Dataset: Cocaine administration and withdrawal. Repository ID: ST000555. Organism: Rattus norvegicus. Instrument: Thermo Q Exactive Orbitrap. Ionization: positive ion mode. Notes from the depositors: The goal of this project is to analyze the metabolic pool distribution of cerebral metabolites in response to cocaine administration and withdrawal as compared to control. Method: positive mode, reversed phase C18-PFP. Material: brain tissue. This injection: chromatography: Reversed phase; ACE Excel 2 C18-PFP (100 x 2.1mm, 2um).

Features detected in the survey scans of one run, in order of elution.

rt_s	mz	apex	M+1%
38	671.7	6.1e4	59
38	451.9	5.9e4	-
38	368.0	5.6e4	-
38	842.9	5.3e4	56
38	200.1	5.2e4	-
38	581.7	4.8e4	-
38	589.5	4.8e4	-
38	687.7	4.8e4	-
38	971.0	4.7e4	-
38	816.6	4.6e4	-
38	825.0	4.6e4	-
38	914.2	4.5e4	-
38	571.9	4.4e4	-
38	759.6	4.4e4	-
38	585.2	4.3e4	-
38	528.2	4.2e4	-
38	919.5	4.2e4	-
38	538.9	4.2e4	-
38	829.4	4.1e4	-
38	917.2	4.1e4	69
38	889.8	4.0e4	-
38	713.8	4.0e4	-
38	818.3	3.9e4	-
38	586.3	3.9e4	-
38	594.0	3.8e4	-
38	757.5	3.8e4	-
38	521.8	3.8e4	-
38	773.8	3.7e4	-
38	762.7	3.7e4	-
38	988.1	3.6e4	-
38	923.6	3.6e4	-
38	808.1	3.5e4	-
38	775.0	3.5e4	-
38	806.3	3.4e4	-
38	541.9	3.4e4	-
38	838.0	3.3e4	-
38	668.0	3.2e4	-
38	436.2	3.2e4	-
38	870.7	3.2e4	-
38	784.8	3.1e4	-
